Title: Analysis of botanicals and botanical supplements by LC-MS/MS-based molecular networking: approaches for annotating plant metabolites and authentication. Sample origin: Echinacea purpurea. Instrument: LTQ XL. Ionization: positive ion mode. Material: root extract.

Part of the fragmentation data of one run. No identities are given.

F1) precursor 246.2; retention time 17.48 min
82.8 : 2284 / 90.9 : 3884 / 103.1 : 1042 / 104.9 : 1687 / 115.0 : 2428 / 117.0 : 4592 / 119.0 : 6895 / 126.9 : 818 / 127.9 : 1863 / 129.0 : 5059 / 131.0 : 1252 / 144.2 : 980 / 144.9 : 4761 / 147.0 : 6050 / 153.9 : 724 / 172.0 : 1121 / 173.0 : 2859 / 182.0 : 10000 / 183.1 : 8833 / 190.0 : 709 / 202.0 : 853 / 227.9 : 1678

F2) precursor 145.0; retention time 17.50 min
103.8 : 10000 / 115.0 : 332 / 116.9 : 1487 / 126.9 : 693 / 144.9 : 2034

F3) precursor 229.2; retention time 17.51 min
140.9 : 8154 / 155.0 : 10000 / 169.0 : 380 / 173.0 : 325 / 183.0 : 560 / 187.1 : 366 / 201.1 : 759 / 211.0 : 3755

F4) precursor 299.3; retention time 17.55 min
99.0 : 10000 / 99.9 : 1632 / 109.0 : 645 / 117.0 : 1049 / 122.9 : 591 / 193.3 : 640 / 203.2 : 406 / 214.0 : 535 / 238.1 : 1353 / 239.1 : 682 / 241.3 : 431 / 253.0 : 1143 / 254.2 : 5850 / 256.2 : 3701 / 257.9 : 423 / 263.2 : 779 / 265.0 : 588 / 268.2 : 1523 / 271.1 : 717 / 281.1 : 6089 / 282.2 : 915 / 283.1 : 577

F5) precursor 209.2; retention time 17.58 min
95.0 : 897 / 96.8 : 536 / 107.0 : 880 / 109.0 : 729 / 110.8 : 751 / 113.0 : 758 / 121.0 : 1082 / 125.0 : 2422 / 135.0 : 2632 / 138.7 : 600 / 148.9 : 2155 / 150.9 : 2069 / 153.1 : 10000 / 163.0 : 2177 / 165.0 : 536 / 166.9 : 2771 / 168.0 : 908 / 176.9 : 855 / 181.1 : 3074 / 191.0 : 7832 / 193.1 : 585 / 209.1 : 1212

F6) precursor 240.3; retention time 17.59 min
80.9 : 2157 / 83.0 : 1465 / 85.0 : 1145 / 94.9 : 7646 / 96.9 : 1220 / 98.8 : 387 / 106.9 : 338 / 108.9 : 9478 / 123.0 : 1792 / 165.0 : 1104 / 179.8 : 399 / 183.0 : 10000 / 194.1 : 317 / 199.0 : 793 / 212.1 : 724 / 222.1 : 1604 / 223.1 : 322 / 240.3 : 4929

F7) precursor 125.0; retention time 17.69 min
69.0 : 471 / 78.8 : 627 / 80.9 : 740 / 82.9 : 1564 / 96.9 : 6523 / 106.8 : 10000 / 125.1 : 2321

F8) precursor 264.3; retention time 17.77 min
105.0 : 2566 / 106.9 : 2739 / 109.0 : 584 / 119.0 : 3235 / 121.0 : 710 / 131.0 : 2458 / 132.9 : 6738 / 134.9 : 914 / 145.1 : 5005 / 147.0 : 2134 / 148.3 : 1442 / 149.0 : 5962 / 155.0 : 793 / 163.0 : 2018 / 173.1 : 5361 / 177.1 : 602 / 190.4 : 1181 / 191.1 : 10000 / 218.3 : 959 / 222.2 : 1305 / 223.0 : 1177 / 246.0 : 2991

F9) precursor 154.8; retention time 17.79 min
80.9 : 433 / 84.9 : 1039 / 92.9 : 684 / 94.8 : 1893 / 96.9 : 1350 / 98.0 : 363 / 98.9 : 1454 / 108.9 : 8364 / 110.9 : 1969 / 111.9 : 547 / 113.2 : 1954 / 113.8 : 8652 / 118.9 : 337 / 122.9 : 688 / 127.0 : 1456 / 136.3 : 1013 / 137.0 : 10000 / 154.9 : 431

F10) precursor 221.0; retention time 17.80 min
109.1 : 400 / 121.0 : 611 / 124.0 : 331 / 135.9 : 573 / 137.0 : 478 / 147.1 : 616 / 150.0 : 994 / 160.9 : 1014 / 163.1 : 1023 / 164.9 : 498 / 175.1 : 2158 / 176.9 : 10000 / 178.3 : 358 / 179.1 : 1313 / 180.0 : 558 / 185.1 : 356 / 193.1 : 932 / 200.0 : 450 / 203.0 : 3928 / 205.0 : 630 / 206.1 : 522 / 221.1 : 5464

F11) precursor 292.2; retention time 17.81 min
104.9 : 507 / 131.0 : 553 / 132.9 : 873 / 143.0 : 851 / 145.1 : 526 / 149.0 : 632 / 159.0 : 1477 / 161.0 : 2418 / 177.1 : 735 / 185.9 : 1394 / 186.9 : 1393 / 203.9 : 2433 / 205.0 : 1081 / 208.3 : 478 / 218.3 : 551 / 222.0 : 1862 / 230.1 : 707 / 232.1 : 496 / 246.2 : 522 / 256.2 : 573 / 274.2 : 10000 / 292.1 : 513

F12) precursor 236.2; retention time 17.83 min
78.8 : 377 / 90.9 : 688 / 106.9 : 543 / 116.9 : 2216 / 119.0 : 1085 / 132.9 : 678 / 135.0 : 3665 / 144.9 : 1080 / 163.0 : 10000 / 167.1 : 775 / 180.0 : 433 / 208.1 : 345 / 218.1 : 1501

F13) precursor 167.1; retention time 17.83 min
56.9 : 761 / 67.9 : 693 / 94.9 : 553 / 107.0 : 3062 / 109.0 : 2374 / 110.9 : 2612 / 121.0 : 3735 / 122.9 : 3455 / 124.8 : 3594 / 125.9 : 1750 / 138.9 : 4033 / 146.6 : 373 / 148.9 : 10000 / 152.0 : 1302

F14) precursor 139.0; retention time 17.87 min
68.9 : 350 / 92.8 : 603 / 94.9 : 1489 / 96.8 : 4285 / 97.8 : 1069 / 111.0 : 1552 / 120.9 : 10000 / 139.0 : 4197

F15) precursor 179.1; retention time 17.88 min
95.0 : 341 / 106.9 : 327 / 109.0 : 586 / 119.0 : 521 / 120.9 : 1186 / 123.0 : 567 / 133.0 : 869 / 135.0 : 581 / 137.0 : 10000 / 137.8 : 1091 / 150.9 : 1571 / 161.0 : 5024 / 179.1 : 623

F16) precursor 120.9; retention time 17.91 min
78.9 : 1583 / 92.8 : 10000 / 104.9 : 3647 / 121.0 : 4473

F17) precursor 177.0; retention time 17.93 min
88.9 : 324 / 95.0 : 300 / 107.0 : 1019 / 118.9 : 1542 / 120.9 : 2020 / 131.0 : 522 / 133.0 : 701 / 135.0 : 2384 / 144.9 : 673 / 148.9 : 5073 / 158.9 : 10000 / 176.9 : 464

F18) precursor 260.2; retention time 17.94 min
90.8 : 425 / 104.9 : 536 / 114.9 : 426 / 117.1 : 426 / 128.0 : 2229 / 131.0 : 1055 / 133.0 : 535 / 140.9 : 648 / 142.9 : 2383 / 146.0 : 435 / 158.0 : 446 / 159.0 : 1876 / 160.9 : 1396 / 182.0 : 529 / 183.1 : 1027 / 186.0 : 1708 / 187.1 : 1257 / 204.1 : 1085 / 216.2 : 437 / 230.1 : 2017 / 242.1 : 10000 / 243.0 : 515

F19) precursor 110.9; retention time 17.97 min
54.9 : 826 / 68.8 : 3154 / 82.8 : 2957 / 89.6 : 1235 / 90.4 : 10000 / 93.0 : 3770 / 99.4 : 1455 / 110.8 : 5220

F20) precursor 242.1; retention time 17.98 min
105.0 : 983 / 114.9 : 1144 / 116.8 : 2008 / 127.9 : 8872 / 129.0 : 1100 / 141.0 : 1940 / 142.2 : 1663 / 143.0 : 10000 / 144.9 : 3066 / 153.0 : 1663 / 157.0 : 837 / 158.0 : 945 / 169.0 : 1542 / 170.0 : 842 / 170.9 : 8237 / 184.1 : 1316 / 186.1 : 4526 / 188.0 : 1453 / 200.2 : 904 / 214.1 : 2003 / 224.2 : 1176 / 240.2 : 1584

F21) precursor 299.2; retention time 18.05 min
99.0 : 2852 / 100.0 : 332 / 211.1 : 449 / 225.2 : 315 / 238.0 : 1235 / 239.2 : 572 / 253.1 : 969 / 254.3 : 2384 / 256.2 : 459 / 263.2 : 503 / 268.3 : 10000 / 269.7 : 594 / 271.2 : 610 / 281.1 : 3279 / 282.3 : 2051

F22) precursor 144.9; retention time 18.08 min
103.7 : 10000 / 117.0 : 2244 / 126.9 : 550 / 145.0 : 2218

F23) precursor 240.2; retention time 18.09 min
70.9 : 414 / 80.9 : 2133 / 82.9 : 2732 / 85.0 : 854 / 94.9 : 8799 / 97.0 : 839 / 98.9 : 377 / 108.9 : 10000 / 123.0 : 3120 / 165.1 : 1417 / 179.8 : 379 / 182.4 : 988 / 183.1 : 9546 / 194.2 : 428 / 212.1 : 958 / 222.0 : 2551 / 240.2 : 9009

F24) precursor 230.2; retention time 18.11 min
71.0 : 315 / 90.9 : 1853 / 97.0 : 354 / 115.9 : 919 / 128.2 : 335 / 128.9 : 1737 / 131.0 : 4617 / 147.1 : 442 / 157.0 : 872 / 174.0 : 1464 / 184.3 : 453 / 188.0 : 540 / 188.9 : 454 / 202.2 : 465 / 212.1 : 10000 / 230.2 : 504

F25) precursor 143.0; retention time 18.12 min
96.8 : 405 / 114.9 : 2018 / 124.9 : 2452 / 126.9 : 1154 / 127.9 : 10000 / 143.0 : 1013

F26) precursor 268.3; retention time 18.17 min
80.8 : 3179 / 82.9 : 992 / 94.9 : 7510 / 97.0 : 2441 / 108.9 : 5259 / 110.9 : 1741 / 123.0 : 3113 / 137.0 : 2032 / 149.1 : 1080 / 151.1 : 1111 / 208.2 : 2333 / 209.9 : 1340 / 211.1 : 5273 / 222.8 : 1514 / 225.0 : 2047 / 227.0 : 4019 / 232.0 : 1370 / 240.2 : 2211 / 250.1 : 10000 / 253.0 : 1283 / 259.2 : 1992 / 268.3 : 5928

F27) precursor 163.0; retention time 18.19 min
57.0 : 314 / 88.9 : 2544 / 92.9 : 436 / 100.9 : 413 / 104.9 : 5742 / 106.8 : 6846 / 117.0 : 496 / 118.9 : 326 / 121.0 : 6729 / 121.8 : 329 / 131.0 : 329 / 135.0 : 4956 / 145.0 : 10000 / 162.9 : 997

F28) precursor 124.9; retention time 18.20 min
68.9 : 418 / 78.9 : 573 / 81.0 : 1179 / 82.8 : 1262 / 96.9 : 6475 / 104.4 : 421 / 106.9 : 10000 / 125.0 : 2030

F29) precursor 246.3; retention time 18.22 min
73.9 : 614 / 90.9 : 1142 / 104.9 : 2408 / 116.7 : 591 / 119.0 : 2249 / 131.0 : 1050 / 145.0 : 10000 / 146.9 : 7612 / 154.9 : 352 / 166.1 : 495 / 168.1 : 363 / 172.2 : 352 / 173.1 : 2452 / 176.0 : 434 / 190.1 : 975 / 192.1 : 832 / 204.0 : 310 / 218.3 : 592 / 228.1 : 1876

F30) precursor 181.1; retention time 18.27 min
92.9 : 313 / 106.9 : 1036 / 108.9 : 561 / 111.0 : 1307 / 121.0 : 3611 / 123.0 : 6953 / 125.0 : 739 / 135.1 : 2761 / 137.0 : 681 / 138.9 : 4705 / 139.8 : 1823 / 145.0 : 532 / 153.0 : 1377 / 163.0 : 10000

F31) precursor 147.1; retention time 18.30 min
90.9 : 1832 / 104.9 : 3333 / 105.9 : 4785 / 119.0 : 10000 / 126.5 : 503 / 128.9 : 1187 / 146.9 : 1511

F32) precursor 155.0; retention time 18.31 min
80.9 : 336 / 92.9 : 500 / 94.9 : 1995 / 96.8 : 643 / 99.0 : 1732 / 108.9 : 7065 / 110.9 : 1493 / 113.0 : 2673 / 113.8 : 10000 / 118.9 : 824 / 122.9 : 924 / 127.0 : 2438 / 137.0 : 9727 / 137.9 : 351 / 154.9 : 575

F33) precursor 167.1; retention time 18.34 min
82.9 : 340 / 94.9 : 738 / 96.9 : 431 / 106.9 : 3113 / 108.9 : 2332 / 110.9 : 1747 / 120.9 : 3262 / 123.0 : 5127 / 124.9 : 3591 / 125.9 : 1124 / 139.0 : 3940 / 149.0 : 10000 / 166.9 : 432

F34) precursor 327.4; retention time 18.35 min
98.9 : 940 / 122.9 : 1021 / 133.0 : 1774 / 136.9 : 2395 / 168.9 : 1068 / 171.1 : 1214 / 197.2 : 3899 / 215.0 : 1604 / 227.3 : 1179 / 234.9 : 1208 / 255.2 : 1887 / 266.3 : 3413 / 267.1 : 2197 / 269.0 : 1655 / 281.2 : 2069 / 282.1 : 2218 / 283.1 : 1761 / 285.9 : 1268 / 291.1 : 1172 / 309.1 : 10000 / 310.0 : 1624 / 327.1 : 2335

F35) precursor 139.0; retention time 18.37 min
80.8 : 527 / 92.9 : 799 / 94.9 : 1154 / 96.9 : 5098 / 97.8 : 668 / 110.9 : 2047 / 120.9 : 10000 / 139.0 : 5098

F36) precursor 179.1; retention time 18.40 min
95.0 : 444 / 106.8 : 420 / 109.0 : 450 / 119.1 : 602 / 120.9 : 1982 / 123.0 : 893 / 133.1 : 635 / 135.0 : 419 / 136.9 : 10000 / 137.9 : 1085 / 151.0 : 1153 / 160.9 : 5674

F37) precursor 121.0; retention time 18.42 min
78.9 : 1063 / 91.0 : 322 / 92.9 : 10000 / 104.9 : 3625 / 121.0 : 5400

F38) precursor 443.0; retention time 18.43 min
183.0 : 2617 / 223.1 : 2097 / 235.3 : 3169 / 251.0 : 2246 / 252.9 : 2607 / 255.2 : 3699 / 301.1 : 2578 / 311.4 : 3452 / 312.3 : 4207 / 313.5 : 5059 / 323.1 : 2871 / 343.1 : 2803 / 353.2 : 2295 / 355.1 : 2190 / 367.6 : 2686 / 369.3 : 10000 / 382.4 : 5264 / 383.3 : 3037 / 393.3 : 2583 / 409.4 : 3865 / 424.4 : 6572 / 425.3 : 6221

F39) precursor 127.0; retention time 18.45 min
82.9 : 724 / 84.9 : 1142 / 99.0 : 1544 / 108.9 : 10000 / 126.9 : 461

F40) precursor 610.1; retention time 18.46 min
221.1 : 1854 / 295.4 : 2925 / 335.4 : 1594 / 353.1 : 1923 / 355.2 : 2659 / 373.2 : 2196 / 379.3 : 6084 / 385.4 : 1658 / 391.4 : 2136 / 395.3 : 2595 / 405.1 : 2510 / 451.3 : 2480 / 463.3 : 2029 / 489.5 : 1760 / 547.6 : 1904 / 548.5 : 1598 / 549.4 : 3137 / 551.3 : 2463 / 573.3 : 2404 / 574.4 : 1913 / 591.2 : 10000 / 592.3 : 1792

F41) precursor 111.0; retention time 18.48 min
54.7 : 423 / 68.9 : 4177 / 82.9 : 3074 / 90.2 : 10000 / 92.9 : 1865 / 98.7 : 760 / 99.5 : 506 / 110.9 : 3987

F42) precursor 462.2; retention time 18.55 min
216.0 : 1350 / 229.1 : 1913 / 256.1 : 2115 / 271.2 : 2363 / 273.2 : 1385 / 275.2 : 1631 / 285.2 : 1744 / 291.2 : 1388 / 298.6 : 2101 / 299.3 : 2174 / 300.2 : 1910 / 301.3 : 1764 / 312.2 : 1494 / 343.2 : 2849 / 345.4 : 1545 / 362.2 : 2404 / 370.5 : 1355 / 371.1 : 9697 / 374.1 : 1768 / 389.0 : 1471 / 392.3 : 2678 / 444.3 : 10000

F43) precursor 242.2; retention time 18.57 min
114.9 : 1591 / 116.9 : 2927 / 127.0 : 1523 / 128.0 : 10000 / 131.0 : 1007 / 140.9 : 3511 / 142.0 : 951 / 143.0 : 9702 / 145.0 : 1345 / 145.9 : 854 / 157.9 : 2563 / 159.0 : 745 / 168.0 : 848 / 168.9 : 2847 / 170.9 : 2720 / 184.1 : 1058 / 184.9 : 920 / 186.0 : 5425 / 199.0 : 691 / 200.2 : 1222 / 214.0 : 3330 / 224.1 : 748

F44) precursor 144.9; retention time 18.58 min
103.8 : 10000 / 104.9 : 325 / 116.9 : 5005 / 126.9 : 605 / 128.9 : 450 / 145.1 : 1558

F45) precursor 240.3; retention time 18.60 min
80.7 : 1777 / 83.0 : 1113 / 95.0 : 6958 / 96.9 : 444 / 108.9 : 10000 / 123.0 : 1619 / 135.0 : 509 / 155.0 : 485 / 165.1 : 1120 / 165.9 : 338 / 168.9 : 506 / 180.0 : 1072 / 182.4 : 352 / 183.1 : 7949 / 199.1 : 1357 / 204.2 : 542 / 212.0 : 448 / 213.0 : 862 / 216.6 : 373 / 222.1 : 3054 / 224.0 : 498 / 240.2 : 7129

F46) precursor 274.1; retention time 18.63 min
85.9 : 318 / 117.0 : 493 / 128.0 : 612 / 143.0 : 1333 / 144.9 : 1263 / 161.0 : 1057 / 170.9 : 1685 / 172.1 : 494 / 187.1 : 682 / 189.0 : 779 / 200.0 : 1134 / 246.3 : 381 / 256.1 : 10000 / 257.2 : 649

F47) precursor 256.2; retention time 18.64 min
115.0 : 1898 / 117.0 : 1392 / 127.8 : 7993 / 128.9 : 8071 / 141.9 : 2839 / 142.9 : 6465 / 145.1 : 2367 / 153.0 : 2195 / 155.0 : 3767 / 156.0 : 2218 / 157.0 : 6064 / 170.9 : 10000 / 172.1 : 1924 / 183.0 : 2141 / 185.0 : 3772 / 186.1 : 1687 / 188.1 : 1830 / 198.1 : 1313 / 200.1 : 8657 / 215.0 : 1097 / 227.9 : 3816 / 238.2 : 4353

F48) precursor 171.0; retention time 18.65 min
110.7 : 1016 / 114.9 : 817 / 125.0 : 1077 / 127.1 : 1322 / 128.0 : 8062 / 129.0 : 2083 / 130.1 : 339 / 139.0 : 475 / 140.9 : 652 / 143.0 : 10000 / 153.0 : 7695 / 156.0 : 1131 / 171.0 : 1044

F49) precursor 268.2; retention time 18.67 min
76.9 : 497 / 78.8 : 937 / 80.9 : 4585 / 82.9 : 1475 / 84.9 : 1128 / 92.9 : 360 / 94.9 : 9805 / 96.9 : 2966 / 99.0 : 373 / 108.9 : 6768 / 111.0 : 2917 / 122.9 : 6240 / 137.0 : 3367 / 151.1 : 701 / 193.0 : 1550 / 211.0 : 7578 / 227.0 : 605 / 240.3 : 1343 / 249.1 : 597 / 250.1 : 758 / 268.2 : 10000

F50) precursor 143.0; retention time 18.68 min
96.9 : 393 / 114.9 : 1261 / 124.9 : 1289 / 127.1 : 2161 / 127.9 : 10000 / 142.9 : 1782

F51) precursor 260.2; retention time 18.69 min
116.9 : 315 / 127.9 : 832 / 129.0 : 540 / 130.9 : 1318 / 141.1 : 663 / 142.9 : 947 / 158.0 : 424 / 159.0 : 496 / 161.0 : 333 / 185.9 : 516 / 187.0 : 1057 / 204.0 : 559 / 214.1 : 322 / 230.2 : 9956 / 242.1 : 10000

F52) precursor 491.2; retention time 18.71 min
243.2 : 2546 / 244.2 : 2253 / 245.2 : 2515 / 247.0 : 1882 / 261.1 : 1722 / 263.3 : 1906 / 271.1 : 2932 / 273.1 : 4893 / 289.2 : 3418 / 291.2 : 2512 / 317.3 : 4871 / 319.2 : 1769 / 344.3 : 2827 / 345.3 : 10000 / 362.2 : 1803 / 372.3 : 1777 / 390.2 : 2225 / 417.3 : 2030 / 418.3 : 8213 / 435.3 : 1841 / 447.3 : 2294 / 473.4 : 7495

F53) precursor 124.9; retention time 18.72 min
68.8 : 390 / 78.9 : 858 / 80.8 : 1049 / 82.9 : 2053 / 96.9 : 7583 / 106.8 : 10000 / 124.9 : 2230

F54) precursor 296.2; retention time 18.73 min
134.8 : 376 / 147.0 : 1355 / 165.0 : 530 / 173.1 : 438 / 180.1 : 363 / 191.1 : 1132 / 195.0 : 376 / 219.1 : 4519 / 222.3 : 855 / 224.2 : 456 / 237.1 : 659 / 238.1 : 329 / 240.0 : 632 / 244.2 : 326 / 246.2 : 1217 / 250.2 : 912 / 251.1 : 383 / 254.9 : 1467 / 260.2 : 362 / 264.1 : 9229 / 278.1 : 10000 / 296.4 : 663

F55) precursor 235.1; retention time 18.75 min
123.1 : 1226 / 135.1 : 326 / 137.0 : 512 / 139.0 : 368 / 147.0 : 308 / 151.1 : 305 / 158.9 : 568 / 161.0 : 853 / 165.1 : 628 / 175.1 : 2290 / 177.1 : 1816 / 179.0 : 6411 / 189.2 : 2297 / 191.1 : 654 / 193.0 : 1771 / 194.0 : 329 / 199.1 : 843 / 207.2 : 1509 / 217.1 : 10000 / 226.1 : 339

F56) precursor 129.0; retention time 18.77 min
68.9 : 945 / 71.1 : 687 / 82.9 : 2474 / 86.7 : 357 / 87.8 : 781 / 97.0 : 1289 / 98.8 : 302 / 99.8 : 313 / 101.0 : 477 / 108.4 : 1249 / 110.9 : 10000 / 129.0 : 6396

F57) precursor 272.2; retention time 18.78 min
84.9 : 340 / 103.9 : 10000 / 131.2 : 495 / 170.1 : 365 / 184.0 : 388 / 184.9 : 531 / 197.9 : 417 / 202.1 : 417 / 241.3 : 848 / 244.2 : 1022 / 254.1 : 1108 / 255.1 : 678 / 272.2 : 461

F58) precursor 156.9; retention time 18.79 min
96.9 : 910 / 98.9 : 329 / 111.0 : 434 / 114.9 : 1304 / 115.9 : 1604 / 127.8 : 967 / 128.9 : 10000 / 138.9 : 2238 / 141.3 : 699 / 141.9 : 2487 / 157.1 : 618

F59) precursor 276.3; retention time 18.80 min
116.9 : 693 / 127.9 : 582 / 129.0 : 897 / 145.0 : 2090 / 146.0 : 611 / 147.0 : 980 / 158.1 : 583 / 159.0 : 862 / 163.0 : 977 / 172.1 : 855 / 173.0 : 856 / 175.0 : 732 / 182.0 : 2598 / 189.0 : 668 / 202.0 : 1770 / 203.1 : 869 / 216.1 : 648 / 226.1 : 693 / 230.2 : 675 / 244.2 : 1094 / 256.1 : 855 / 258.2 : 10000

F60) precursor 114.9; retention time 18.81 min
55.0 : 671 / 56.9 : 867 / 68.9 : 1472 / 72.9 : 776 / 86.8 : 372 / 94.2 : 2314 / 96.8 : 10000 / 115.0 : 1454

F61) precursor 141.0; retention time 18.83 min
80.9 : 365 / 82.9 : 301 / 83.9 : 335 / 94.9 : 1355 / 96.8 : 1135 / 98.0 : 603 / 98.9 : 2240 / 113.0 : 878 / 122.9 : 10000 / 125.9 : 426 / 140.9 : 2048

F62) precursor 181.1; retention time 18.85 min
97.0 : 914 / 106.9 : 1021 / 109.2 : 675 / 111.0 : 1021 / 121.0 : 3081 / 122.9 : 8276 / 124.3 : 375 / 124.9 : 809 / 135.0 : 3489 / 136.9 : 1377 / 138.9 : 6533 / 139.9 : 1619 / 145.1 : 455 / 153.0 : 2277 / 160.2 : 751 / 163.1 : 10000 / 181.1 : 557

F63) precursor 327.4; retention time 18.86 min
99.0 : 7324 / 123.0 : 1193 / 139.0 : 1060 / 197.0 : 1493 / 227.0 : 1595 / 239.2 : 1337 / 252.9 : 1300 / 254.9 : 1144 / 265.0 : 1340 / 266.2 : 2585 / 267.1 : 2710 / 269.2 : 2708 / 281.0 : 2190 / 282.2 : 7168 / 284.3 : 1486 / 285.1 : 1735 / 286.1 : 1318 / 291.2 : 1501 / 295.1 : 1135 / 299.3 : 1597 / 309.2 : 10000 / 327.1 : 1819
